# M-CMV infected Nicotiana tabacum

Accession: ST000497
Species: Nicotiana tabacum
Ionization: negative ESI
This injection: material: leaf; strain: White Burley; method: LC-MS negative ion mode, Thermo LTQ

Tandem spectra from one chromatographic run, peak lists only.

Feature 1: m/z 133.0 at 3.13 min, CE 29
ions = [(132.9,1000),(114.7,92),(88.8,14),(100.8,13)]

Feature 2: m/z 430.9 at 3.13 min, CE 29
ions = [(386.9,1000),(384.9,120),(373.2,112),(413.4,111),(431.1,103),(267.5,101),(268.2,90),(412.6,85),(401.0,61),(269.1,52),(371.3,52),(249.2,49),(298.4,48),(257.2,48),(148.9,46),(400.0,42),(310.9,37),(393.3,36),(284.3,34),(251.2,32),(162.7,32),(179.0,31)]

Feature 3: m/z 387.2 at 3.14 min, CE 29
ions = [(160.9,1000),(178.8,622),(206.9,617),(225.0,554),(143.0,141),(158.9,77),(118.8,56),(206.3,55),(369.0,49),(189.1,47),(112.8,42),(180.0,41),(329.0,32),(130.9,23),(122.9,23),(309.2,22),(163.1,20)]

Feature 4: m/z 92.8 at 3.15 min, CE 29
ions = [(92.8,1000),(73.9,3)]

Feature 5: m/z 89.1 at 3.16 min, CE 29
ions = [(88.9,1000),(74.9,1),(70.9,1)]

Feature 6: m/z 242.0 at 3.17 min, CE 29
ions = [(224.9,1000),(225.9,27)]

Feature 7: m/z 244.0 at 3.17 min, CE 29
ions = [(226.8,1000),(225.8,100),(227.9,81)]

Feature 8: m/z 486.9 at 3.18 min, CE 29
ions = [(242.0,1000),(243.9,877),(243.2,125),(225.0,48),(226.9,45)]

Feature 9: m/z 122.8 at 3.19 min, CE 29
ions = [(122.8,1000),(59.9,39),(58.7,31),(94.9,24),(104.9,24),(103.7,21),(77.7,19)]

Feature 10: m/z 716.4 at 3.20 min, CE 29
ions = [(684.3,1000),(685.4,317),(698.3,83),(517.4,77),(640.4,73),(641.4,34),(519.3,31),(699.4,27),(666.3,21)]

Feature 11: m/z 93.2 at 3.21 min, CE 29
ions = [(92.8,1000),(91.7,40)]

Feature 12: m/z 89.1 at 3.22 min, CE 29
ions = [(88.7,1000),(71.0,1),(58.9,1)]

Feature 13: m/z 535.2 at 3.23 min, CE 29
ions = [(503.2,1000),(504.3,96),(517.2,92),(435.2,21)]

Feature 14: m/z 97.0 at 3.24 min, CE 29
ions = [(52.5,1000)]

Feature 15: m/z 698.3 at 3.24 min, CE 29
ions = [(666.2,1000),(667.3,293)]

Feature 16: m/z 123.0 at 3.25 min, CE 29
ions = [(122.8,1000),(103.8,83),(104.9,47),(77.9,32),(58.8,31),(90.9,30),(92.9,17),(60.0,15),(76.9,11),(94.9,9),(60.9,7)]

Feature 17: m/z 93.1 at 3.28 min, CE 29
ions = [(92.8,1000),(60.9,3)]

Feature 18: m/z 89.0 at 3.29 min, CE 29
ions = [(88.8,1000),(74.9,3)]

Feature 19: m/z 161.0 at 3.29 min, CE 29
ions = [(116.7,1000),(130.9,531),(112.8,354),(132.7,342),(161.0,314),(88.8,259),(143.0,221),(96.9,203),(100.7,179),(72.8,175),(58.7,108),(84.7,104),(132.1,103),(130.2,101),(82.8,96),(114.6,94),(98.8,66),(102.7,52),(86.8,50),(129.0,49),(124.9,49),(70.8,44)]

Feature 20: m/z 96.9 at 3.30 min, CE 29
ions = [(96.7,1000),(52.6,26)]

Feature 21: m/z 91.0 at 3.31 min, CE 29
ions = [(90.8,1000),(88.9,10)]

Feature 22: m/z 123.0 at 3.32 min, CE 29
ions = [(122.8,1000),(59.9,38),(103.9,33),(104.9,29),(58.8,23),(61.7,20),(79.6,19),(77.9,15),(94.0,10),(102.9,7),(108.9,7)]

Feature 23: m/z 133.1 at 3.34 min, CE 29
ions = [(132.9,1000),(114.8,134),(86.9,9),(100.9,8),(115.9,8),(113.9,7)]

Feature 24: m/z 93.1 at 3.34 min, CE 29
ions = [(92.8,1000),(91.8,79)]

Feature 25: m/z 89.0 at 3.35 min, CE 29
ions = [(88.7,1000),(71.0,1)]

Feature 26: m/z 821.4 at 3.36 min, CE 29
ions = [(698.2,1000),(666.3,42),(789.4,28)]

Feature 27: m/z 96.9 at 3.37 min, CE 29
ions = [(96.8,1000),(52.8,37)]

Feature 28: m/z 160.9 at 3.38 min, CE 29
ions = [(116.7,1000),(130.9,546),(132.8,420),(96.8,324),(88.7,254),(160.9,249),(112.9,201),(143.0,177),(100.9,172),(72.7,161),(115.0,119),(82.8,74),(84.8,73),(80.8,65),(98.8,58),(124.8,54),(58.7,53),(70.7,50),(133.9,48),(74.8,41),(86.6,38),(141.1,29)]

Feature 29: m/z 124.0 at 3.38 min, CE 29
ions = [(79.6,1000),(123.8,922),(61.7,893),(104.9,181),(90.7,117),(61.1,83),(91.8,59),(103.6,37),(58.6,35),(94.9,35),(59.9,31),(105.9,29)]

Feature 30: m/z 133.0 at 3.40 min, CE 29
ions = [(132.9,1000),(114.8,81),(88.9,15),(88.0,5)]

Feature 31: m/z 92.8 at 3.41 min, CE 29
ions = [(92.8,1000),(72.9,11),(90.0,2)]

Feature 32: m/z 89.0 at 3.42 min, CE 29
ions = [(88.7,1000),(87.8,142)]

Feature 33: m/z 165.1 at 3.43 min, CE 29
ions = [(164.8,1000),(148.8,840),(136.9,831),(146.9,695),(92.8,665),(120.9,634),(132.9,549),(100.9,336),(133.9,308),(135.3,242),(101.8,230),(74.8,226),(135.9,218),(74.1,204),(86.9,198),(150.0,197),(148.2,173),(118.8,167),(119.7,139),(99.9,135),(137.7,130),(75.8,116)]

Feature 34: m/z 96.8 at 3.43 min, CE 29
ions = [(96.7,1000),(52.7,30),(52.0,3)]

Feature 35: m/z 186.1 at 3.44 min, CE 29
ions = [(166.9,1000),(141.0,386),(147.0,385),(147.9,357),(166.0,353),(124.9,347),(168.0,333),(124.0,296),(90.9,170),(121.9,169),(123.1,159),(148.8,156),(155.0,153),(169.1,150),(91.9,146),(92.9,130),(140.1,114),(145.8,109),(115.9,101),(142.1,88),(134.9,82),(156.4,78)]

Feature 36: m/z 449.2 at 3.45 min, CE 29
ions = [(240.9,1000),(256.8,729),(238.9,223),(242.0,48),(258.0,43),(258.9,21)]

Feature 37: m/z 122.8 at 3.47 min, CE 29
ions = [(122.9,1000),(77.9,46),(104.0,39),(90.8,37),(94.9,22),(108.0,14),(78.9,8)]

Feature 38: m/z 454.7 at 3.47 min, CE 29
ions = [(395.3,1000),(436.8,499),(433.6,494),(370.2,352),(260.8,284),(319.4,280),(260.1,280),(275.8,259),(365.2,259),(372.9,257),(410.3,232),(241.1,230),(377.1,204),(244.8,190),(447.8,190),(199.2,184),(353.7,163),(299.1,149),(435.3,143),(301.2,140),(283.1,139),(262.8,129)]

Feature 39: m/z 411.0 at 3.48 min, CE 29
ions = [(220.8,1000),(160.9,768),(148.8,174),(142.9,89),(189.0,75),(202.9,59),(131.0,59)]

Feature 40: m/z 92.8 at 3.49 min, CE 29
ions = [(92.7,1000),(61.1,3)]

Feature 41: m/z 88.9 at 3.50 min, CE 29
ions = [(88.8,1000),(61.0,1)]

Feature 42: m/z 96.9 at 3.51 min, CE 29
ions = [(96.7,1000),(52.7,35)]

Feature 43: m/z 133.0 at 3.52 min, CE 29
ions = [(132.9,1000),(114.8,98),(88.8,15),(100.9,9)]

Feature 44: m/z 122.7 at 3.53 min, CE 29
ions = [(122.9,1000),(77.9,42),(90.8,40),(58.6,31),(59.8,28),(93.9,20),(104.0,19)]

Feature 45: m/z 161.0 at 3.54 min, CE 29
ions = [(116.8,1000),(130.9,803),(132.9,379),(112.9,355),(88.9,283),(72.9,241),(161.0,229),(96.9,224),(100.9,196),(84.7,159),(142.9,139),(82.8,126),(114.9,99),(58.8,67),(98.9,62),(130.0,62),(74.8,60),(70.7,59),(128.8,59),(102.8,43),(115.9,42),(98.3,41)]

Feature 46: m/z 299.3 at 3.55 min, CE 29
ions = [(201.1,1000),(183.0,964),(263.1,707),(281.1,475),(219.1,361),(142.9,335),(181.1,268),(149.0,250),(165.1,210),(211.1,188),(193.1,178),(202.0,141),(155.0,127),(264.1,125),(96.8,125),(282.1,123),(184.0,116),(199.0,115),(139.0,109),(167.1,53),(157.0,53),(230.0,42)]

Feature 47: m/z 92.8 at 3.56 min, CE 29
ions = [(92.8,1000),(61.1,3),(73.0,3),(74.0,1)]

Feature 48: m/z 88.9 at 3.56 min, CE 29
ions = [(88.8,1000),(74.9,1),(70.9,1)]

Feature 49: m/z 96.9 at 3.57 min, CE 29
ions = [(96.7,1000),(52.7,35)]

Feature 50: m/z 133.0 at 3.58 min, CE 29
ions = [(132.9,1000),(114.9,106),(88.9,25),(100.8,14),(101.9,9)]

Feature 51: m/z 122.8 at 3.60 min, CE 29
ions = [(122.8,1000),(90.7,47),(77.8,32),(93.7,28),(105.0,28),(59.8,28),(58.7,25),(74.0,5),(96.9,5),(95.0,5),(92.9,4)]

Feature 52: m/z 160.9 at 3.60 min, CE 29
ions = [(116.8,1000),(130.7,733),(132.8,474),(161.0,303),(96.9,283),(88.8,270),(100.8,243),(113.0,232),(143.0,191),(72.8,166),(84.7,164),(116.2,117),(82.8,92),(58.9,84),(98.9,73),(114.7,72),(70.7,57),(117.8,37),(140.8,33),(129.0,33),(86.9,29),(102.8,28)]

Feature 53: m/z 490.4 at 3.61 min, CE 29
ions = [(375.3,1000),(374.3,474),(472.4,253),(376.4,219),(446.5,98),(473.3,38),(447.6,29),(356.5,23)]

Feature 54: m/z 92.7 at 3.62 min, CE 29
ions = [(92.8,1000),(91.9,125)]

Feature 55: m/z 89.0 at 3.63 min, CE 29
ions = [(88.7,1000),(58.1,1)]

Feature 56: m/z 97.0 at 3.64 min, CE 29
ions = [(96.9,1000),(52.7,36)]

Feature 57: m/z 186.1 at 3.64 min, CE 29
ions = [(167.0,1000),(167.9,711),(125.0,559),(147.9,528),(140.9,379),(146.9,366),(165.8,320),(123.8,315),(91.8,248),(92.9,237),(122.9,195),(145.9,185),(141.9,168),(115.9,142),(155.0,131),(90.8,130),(186.0,97),(121.8,95),(149.0,89),(154.0,77),(115.3,76),(143.0,75)]

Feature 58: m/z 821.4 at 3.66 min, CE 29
ions = [(698.3,1000),(789.4,194),(803.4,66),(666.4,47),(517.3,42),(790.4,32)]

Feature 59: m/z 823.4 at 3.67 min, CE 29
ions = [(698.4,1000),(699.4,432),(789.5,70),(803.4,53),(790.4,38),(804.4,33),(700.3,30),(666.5,23)]

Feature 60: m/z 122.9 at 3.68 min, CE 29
ions = [(122.8,1000),(104.8,40),(90.8,38),(103.8,36),(58.6,28),(93.5,26),(77.7,25),(59.7,24),(108.9,15),(106.9,12)]
